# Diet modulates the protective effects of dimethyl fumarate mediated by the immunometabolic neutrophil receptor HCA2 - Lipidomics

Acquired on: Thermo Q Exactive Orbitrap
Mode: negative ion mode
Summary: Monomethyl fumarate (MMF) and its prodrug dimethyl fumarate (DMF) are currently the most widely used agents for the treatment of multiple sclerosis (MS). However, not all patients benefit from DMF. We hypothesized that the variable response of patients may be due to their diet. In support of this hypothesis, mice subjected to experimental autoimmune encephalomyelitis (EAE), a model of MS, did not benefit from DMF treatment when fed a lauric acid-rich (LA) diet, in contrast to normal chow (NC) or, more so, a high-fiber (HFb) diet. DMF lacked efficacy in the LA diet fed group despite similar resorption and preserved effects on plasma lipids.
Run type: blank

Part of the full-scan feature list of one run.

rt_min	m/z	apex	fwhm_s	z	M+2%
14.46	898.832	3.7e4	12	-	-
14.46	626.877	3.6e4	13	-	-
14.46	734.446	3.6e4	13	-	-
14.46	762.855	3.5e4	11	-	-
14.46	838.838	3.4e4	8	-	-
14.46	934.790	3.3e4	9	1	-
14.46	848.867	3.1e4	11	-	-
14.46	956.869	3.1e4	9	-	-
14.46	960.446	3.1e4	88	-	-
14.46	662.872	3.1e4	9	-	-
14.46	340.203	3.0e4	9	-	-
14.46	820.812	3.0e4	11	-	-
14.46	330.964	2.9e4	8	-	-
14.46	572.855	2.9e4	23	-	-
14.46	398.952	2.9e4	11	-	-
14.46	1266.989	2.9e4	11	-	-
14.46	908.783	2.8e4	14	-	-
14.46	535.930	2.8e4	11	-	-
14.46	858.823	2.7e4	9	-	-
14.46	309.174	2.7e4	11	-	-
14.46	884.823	2.7e4	14	-	-
14.46	742.877	2.6e4	12	-	-
14.46	558.889	2.6e4	11	-	-
14.46	866.803	2.6e4	12	1	-
14.46	960.800	2.6e4	13	-	-
14.46	988.794	2.6e4	11	-	-
14.46	828.836	2.6e4	13	-	-
14.46	842.790	2.6e4	11	-	-
14.46	906.827	2.5e4	12	-	-
14.46	822.859	2.5e4	7	1	-
14.46	638.828	2.5e4	14	-	-
14.46	522.916	2.5e4	11	-	-
14.46	1136.788	2.5e4	11	-	-
14.46	446.907	2.4e4	11	-	-
14.46	844.806	2.4e4	13	-	-
14.46	616.847	2.3e4	12	-	-
14.46	822.504	2.3e4	11	-	-
14.46	556.883	2.3e4	13	-	-
14.46	824.824	2.2e4	17	-	-
14.46	1044.758	2.2e4	17	-	-
14.46	586.870	2.2e4	12	-	-
14.46	579.874	2.2e4	16	-	-
14.46	842.849	2.2e4	12	-	-
14.46	353.201	2.1e4	11	-	-
14.46	576.916	2.1e4	12	-	-
14.46	926.814	2.1e4	13	-	-
14.46	656.814	2.1e4	12	-	-
14.46	936.838	2.0e4	11	-	-
14.46	650.846	2.0e4	9	-	-
14.46	1130.775	2.0e4	15	-	-
14.46	952.810	2.0e4	14	-	-
14.46	374.907	2.0e4	12	-	-
14.46	688.848	2.0e4	27	-	-
14.46	600.856	1.9e4	14	-	-
14.46	770.851	1.9e4	16	-	-
14.46	715.849	1.9e4	15	-	-
14.46	750.847	1.9e4	13	-	-
14.46	684.835	1.9e4	14	-	-
14.46	896.825	1.8e4	13	-	-
14.46	910.837	1.8e4	7	-	-
14.46	880.823	1.8e4	13	-	-
14.46	1068.804	1.8e4	17	-	-
14.49	996.828	7.3e4	12	-	-
14.49	734.830	5.1e4	12	-	-
14.49	689.411	4.7e4	8	-	-
14.49	663.371	4.4e4	8	-	-
14.49	892.457	3.9e4	9	-	-
14.49	820.895	3.9e4	12	-	-
14.49	672.862	3.8e4	12	-	-
14.49	892.813	3.5e4	12	-	-
14.49	720.393	3.2e4	13	-	-
14.49	944.820	3.2e4	11	1	-
14.49	786.849	3.1e4	16	-	-
14.49	740.851	3.1e4	13	-	-
14.49	938.797	3.1e4	11	-	-
14.49	724.416	2.7e4	8	-	-
14.49	1024.782	2.3e4	12	-	-
14.49	868.852	2.3e4	16	-	-
14.49	462.880	2.3e4	13	-	-
14.49	536.886	2.1e4	14	-	-
14.49	1096.772	2.1e4	16	-	-
14.49	978.823	2.0e4	13	-	-
14.49	1146.816	1.9e4	12	-	-
14.49	876.832	1.9e4	13	-	-
14.49	1190.761	1.9e4	14	-	-
14.49	665.507	1.9e4	76	3	-
14.49	758.869	1.9e4	8	-	-
14.49	618.889	1.9e4	12	-	-
14.49	874.798	1.8e4	15	-	-
14.49	1081.803	1.8e4	12	-	-
14.49	1232.394	1.7e4	13	-	-
14.49	974.819	1.7e4	14	-	-
14.52	986.798	4.7e4	16	-	-
14.52	748.846	3.3e4	14	-	-
14.52	976.767	3.1e4	11	-	-
14.52	902.842	2.9e4	16	-	-
14.52	1028.435	2.7e4	17	-	-
14.52	756.836	2.7e4	17	-	-
14.52	978.767	2.6e4	11	-	-
14.52	870.806	2.6e4	16	-	-
14.52	916.856	2.6e4	13	-	-
14.52	808.842	2.4e4	14	-	-
14.52	970.829	2.3e4	13	-	-
14.52	799.825	2.2e4	13	-	-
14.52	543.443	2.2e4	11	-	-
14.52	722.847	2.1e4	13	-	-
14.52	891.857	2.0e4	14	-	-
14.52	934.826	1.9e4	12	-	-
14.52	888.799	1.8e4	17	-	-
14.52	1056.785	1.8e4	13	-	-
14.52	1028.787	1.7e4	12	-	-
14.52	973.054	1.7e4	17	-	-
14.55	265.149	3.0e4	13	-	-
14.57	513.434	2.6e4	7	-	-
15.11	750.445	3.2e4	10	1	-
15.11	704.439	2.6e4	11	1	-
15.16	654.552	2.1e4	10	1	-
15.21	716.601	2.2e4	11	1	33
15.24	680.624	4.9e4	11	1	-
15.24	726.630	2.5e4	11	1	-
15.29	691.571	7.1e4	9	1	13
15.46	765.608	2.9e4	9	1	-
15.57	705.585	1.7e4	6	-	-
15.59	802.489	3.3e4	129	3	-
15.59	938.794	2.1e4	4	-	-
15.61	1132.799	2.7e4	4	-	-
15.61	654.859	1.9e4	32	-	-
15.64	512.800	4.5e4	9	-	-
15.64	498.785	4.2e4	9	-	-
15.64	612.871	3.8e4	51	-	-
15.64	500.784	2.6e4	4	-	-
15.66	673.378	4.0e4	8	-	-
15.66	658.394	3.1e4	12	-	-
15.66	960.797	2.8e4	13	-	-
15.66	527.768	2.8e4	9	-	-
15.66	462.879	2.5e4	31	-	-
15.66	1065.997	2.5e4	16	-	-
15.66	803.490	2.5e4	16	-	-
15.66	527.117	2.2e4	9	-	-
15.66	352.854	1.9e4	13	-	-
15.66	498.143	1.7e4	13	-	-
15.68	666.843	7.4e4	43	-	-
15.68	663.349	6.2e4	8	1	-
15.68	680.858	5.7e4	31	-	-
15.68	648.366	3.8e4	9	-	-
15.68	640.843	3.2e4	31	-	-
15.68	735.505	3.0e4	143	-	-
15.68	755.879	3.0e4	14	-	-
15.68	706.814	2.9e4	16	-	-
15.68	1078.827	2.8e4	12	-	-
15.68	824.471	2.7e4	102	-	-
15.68	908.780	2.7e4	10	-	-
15.68	1068.799	2.5e4	16	-	-
15.68	608.810	2.1e4	12	-	-
15.68	529.869	2.0e4	13	-	-
15.68	807.881	1.8e4	14	-	-
15.70	734.501	7.3e4	137	3	-
15.70	598.856	6.7e4	100	-	-
15.70	394.891	6.7e4	29	-	-
15.70	530.867	4.7e4	32	-	-
15.70	408.907	3.1e4	28	-	-
15.70	870.807	3.0e4	33	-	-
15.70	686.426	2.4e4	13	-	-
15.70	704.428	2.3e4	10	-	-
15.70	744.786	2.1e4	8	-	-
15.70	540.823	1.9e4	32	-	-
15.70	366.869	1.8e4	12	-	-
15.73	816.834	3.2e4	43	-	-
15.73	676.397	2.8e4	16	-	-
15.73	544.883	2.8e4	32	-	-
15.73	656.814	2.5e4	23	-	-
15.75	1965.935	5.5e4	16	-	-
15.77	591.585	5.5e4	8	1	-
15.77	654.581	4.7e4	8	1	-
15.77	884.823	2.4e4	37	-	-
15.77	588.827	2.3e4	31	-	-
15.77	738.823	1.7e4	167	-	-
16.04	542.437	7.3e4	10	1	-
16.04	710.635	2.1e4	12	1	-
16.09	694.640	2.8e4	16	1	-
16.13	541.466	3.0e4	12	1	-
16.18	668.624	2.9e4	11	1	-
16.25	731.567	2.6e4	10	1	-
16.49	676.400	2.9e4	7	-	-
16.49	498.786	2.2e4	9	-	-
16.57	541.465	2.0e4	10	-	-
16.62	729.550	5.1e4	15	1	18
16.79	708.655	7.0e4	11	1	12
16.79	754.661	3.4e4	11	1	-
16.79	744.632	2.7e4	9	1	40
16.84	682.639	5.3e4	12	1	-
16.84	728.645	2.3e4	14	1	-
16.84	718.617	1.8e4	9	-	-
17.34	722.671	2.4e4	13	1	-
17.36	666.645	2.8e4	12	1	-
17.36	712.650	2.2e4	12	1	-
17.41	738.666	3.0e4	10	1	-
17.41	692.660	2.5e4	10	1	-
17.44	664.629	1.8e4	13	-	-
17.51	696.655	2.8e4	15	1	-
17.61	509.496	2.0e4	144	-	-
17.72	726.288	6.3e4	11	1	18
17.72	626.363	4.2e4	11	1	-
17.75	952.811	1.8e4	148	-	-
17.86	736.686	4.6e4	9	1	-
17.86	523.511	1.9e4	174	-	-
17.88	782.692	2.4e4	10	1	-
17.96	756.676	2.4e4	15	1	-
17.96	680.659	1.8e4	17	1	-
17.98	710.670	5.4e4	11	1	-
18.01	759.633	1.7e4	8	1	-
18.35	990.786	1.7e4	24	-	-
18.40	733.617	2.3e4	8	1	-
18.44	694.674	3.9e4	12	1	-
18.44	740.680	3.3e4	14	1	-
18.47	770.691	2.4e4	10	-	-
18.49	724.685	4.1e4	11	1	-
18.49	692.659	2.2e4	11	1	-
18.54	766.696	2.2e4	15	-	-
18.70	537.527	2.3e4	140	1	-
18.72	945.678	3.2e4	10	1	-
18.86	754.695	2.8e4	14	1	-
18.86	1340.750	1.8e4	11	-	-
18.88	708.690	2.6e4	17	1	-
18.88	959.753	2.3e4	7	-	-
18.91	774.678	2.5e4	12	1	45
18.93	738.701	7.6e4	11	1	-
18.93	784.707	3.5e4	10	1	-
19.04	731.601	4.6e4	9	1	-
19.11	1336.764	1.9e4	26	-	-
19.22	719.861	1.9e4	117	-	-
19.25	724.685	2.9e4	8	-	-
19.29	758.683	2.6e4	11	1	-
19.32	768.711	6.3e4	12	1	-
19.32	722.706	5.4e4	12	1	-
19.32	794.727	2.8e4	10	1	-
19.32	785.701	2.2e4	10	1	-
19.32	551.543	2.1e4	95	-	-
19.36	752.716	3.9e4	10	1	-
19.36	720.690	2.4e4	7	-	-
19.36	798.721	1.8e4	8	-	-
19.39	1124.770	1.9e4	100	-	-
19.41	966.818	2.1e4	81	-	-
19.47	1272.761	2.4e4	16	-	-
19.49	962.835	2.1e4	7	-	-
19.58	677.401	4.5e4	24	-	-
19.58	678.396	4.5e4	26	-	-
19.58	658.395	3.7e4	33	1	-
19.58	352.854	2.5e4	17	-	-
19.58	638.338	2.5e4	52	-	-
19.58	649.369	2.4e4	24	-	-
19.58	650.364	2.3e4	17	-	-
19.58	733.464	2.3e4	22	-	-
19.58	503.883	2.2e4	62	-	-
19.58	498.786	1.8e4	19	-	-
19.63	738.700	1.9e4	10	-	-
19.65	565.558	2.3e4	208	-	-
19.68	1164.958	3.1e4	69	-	-
19.68	1222.023	2.1e4	64	-	-
19.68	1193.993	2.1e4	33	1	-
19.70	648.366	4.6e4	14	-	-
19.70	1126.898	3.4e4	66	-	-
19.70	1154.931	3.4e4	65	1	-
19.70	736.721	3.2e4	10	1	-
19.70	1136.927	3.0e4	71	1	-
19.70	668.367	2.8e4	18	-	-
19.70	1108.896	2.2e4	42	1	-
19.70	772.698	2.0e4	8	-	-
19.70	700.443	1.9e4	32	-	-
19.70	1099.870	1.8e4	40	-	-
19.70	690.450	1.8e4	22	-	-
19.70	679.398	1.7e4	22	-	-
19.73	782.727	4.4e4	10	1	-
19.73	766.731	3.6e4	8	-	-
19.73	812.738	2.0e4	7	-	-
19.77	1127.900	2.9e4	70	-	-
19.82	949.817	1.7e4	51	-	-
19.86	666.369	4.6e4	26	1	-
19.86	1128.899	2.2e4	48	-	-
19.89	1182.962	2.6e4	66	-	-
20.00	706.711	1.9e4	8	-	-
20.02	752.716	3.9e4	11	1	-
20.02	742.688	2.0e4	8	-	-
20.04	796.743	6.2e4	11	1	-
20.04	750.737	5.0e4	8	1	-
20.04	786.714	3.7e4	10	1	33
20.04	813.734	1.9e4	11	-	-
20.04	1017.804	1.7e4	39	-	-
20.09	579.574	2.2e4	61	1	-
20.16	624.427	2.0e4	86	1	-
20.30	766.732	3.2e4	10	-	-
20.30	1192.990	2.6e4	25	-	-
20.35	810.757	2.9e4	10	-	-
20.35	764.751	2.1e4	8	-	-
20.37	1390.055	5.5e4	16	1	42
20.37	1412.038	3.0e4	12	1	-
20.37	898.831	2.3e4	21	-	-
20.41	961.791	3.6e4	6	-	-
20.41	778.732	2.4e4	9	1	-
20.43	593.589	3.6e4	64	-	-
20.48	1183.965	2.6e4	34	1	46
20.48	1211.996	2.1e4	63	-	-
20.48	1239.024	1.7e4	61	-	-
20.55	838.839	2.1e4	96	-	-
20.55	1212.996	1.8e4	35	-	-
20.58	824.775	4.5e4	7	1	-
20.58	780.747	4.5e4	9	1	-
20.60	1002.813	2.7e4	70	-	-
20.60	778.767	2.6e4	7	-	-
20.62	902.839	5.7e4	38	-	-
20.62	731.836	5.3e4	72	-	-
20.62	1034.850	5.2e4	7	-	-
20.62	988.793	4.9e4	39	-	-
20.62	1024.857	4.7e4	22	-	-
20.62	1033.848	4.7e4	7	-	-
20.62	1044.753	3.9e4	19	-	-
20.62	867.811	3.8e4	64	-	-
20.62	891.858	3.5e4	43	-	-
20.62	862.850	2.9e4	31	-	-
20.62	1081.803	2.8e4	45	1	-
20.62	1326.734	2.5e4	19	-	-
20.62	333.938	2.5e4	10	-	-
20.62	865.841	2.4e4	48	-	-
20.62	685.867	2.4e4	26	-	-
20.62	753.854	2.3e4	30	-	-
20.62	820.812	2.3e4	16	-	-
20.62	699.880	2.3e4	47	-	-
20.62	690.883	2.2e4	18	-	-
20.62	762.776	2.1e4	7	-	-
20.62	797.853	2.1e4	50	-	-
20.62	1120.816	2.1e4	15	-	-
20.62	1149.790	2.0e4	87	-	-
20.62	958.837	2.0e4	7	-	-
20.62	1012.806	2.0e4	30	-	-
20.62	555.499	1.9e4	42	-	-
20.62	1079.831	1.9e4	48	-	-
20.62	1133.803	1.8e4	15	-	-
20.62	1194.748	1.8e4	30	-	-
20.66	766.863	7.4e4	217	1	-
20.66	714.457	5.7e4	18	1	-
20.66	774.804	5.1e4	40	-	-
20.66	527.872	4.6e4	27	-	-
20.66	398.951	4.0e4	12	-	-
20.66	494.912	4.0e4	14	-	-
20.66	1136.789	3.7e4	37	-	-
20.66	694.864	3.7e4	18	-	-
20.66	526.895	3.3e4	14	-	-
20.66	688.845	3.0e4	18	-	-
20.66	715.117	3.0e4	17	3	-
20.66	607.605	2.8e4	53	1	-
20.66	650.845	2.8e4	18	-	-
20.66	330.964	2.7e4	17	-	-
20.66	558.888	2.5e4	19	-	-
20.66	759.060	2.4e4	17	-	-
20.66	609.875	2.4e4	11	-	-
20.66	808.842	2.2e4	95	-	-
20.66	720.831	2.2e4	75	-	-
20.66	933.830	2.1e4	43	-	-
20.66	743.493	2.1e4	53	-	-
20.66	770.849	2.0e4	33	-	-
20.66	1166.990	2.0e4	26	-	-
20.66	495.479	2.0e4	133	-	-
20.66	1070.796	1.9e4	27	-	-
20.66	1126.759	1.9e4	52	-	-
20.66	483.929	1.9e4	46	-	-
20.66	679.852	1.9e4	44	-	-
20.66	1192.757	1.8e4	25	-	-
20.68	769.091	7.5e4	109	-	-
20.68	837.078	6.9e4	121	-	-
20.68	772.806	6.3e4	80	-	-
20.68	351.134	5.9e4	12	-	-
20.68	595.860	5.8e4	17	-	-
20.68	619.905	5.8e4	18	-	-
20.68	500.853	5.6e4	15	-	-
20.68	551.917	5.6e4	14	-	-
20.68	638.827	5.4e4	17	-	-
20.68	712.891	5.3e4	38	-	-
20.68	570.838	5.2e4	15	-	-
20.68	662.870	5.1e4	14	-	-
20.68	469.914	4.5e4	26	-	-
20.68	374.906	4.4e4	12	-	-
20.68	687.893	4.2e4	113	-	-
20.68	519.149	4.1e4	12	-	-
20.68	535.929	4.1e4	12	-	-
20.68	621.621	4.0e4	49	1	-
20.68	644.903	3.9e4	60	-	-
20.68	827.049	3.6e4	34	-	-
20.68	502.850	3.5e4	12	-	-
20.68	306.919	3.4e4	14	-	-
20.68	453.927	3.3e4	15	-	-
20.68	762.852	3.2e4	18	-	-
20.68	620.858	3.1e4	15	-	-
20.68	984.842	2.9e4	40	-	-
20.68	582.856	2.8e4	12	-	-
20.68	552.870	2.8e4	12	-	-
20.68	1046.751	2.7e4	19	-	-
20.68	691.074	2.7e4	45	-	-
20.68	1052.829	2.6e4	23	-	-
20.68	935.799	2.5e4	111	-	-
20.68	658.395	2.4e4	26	-	-
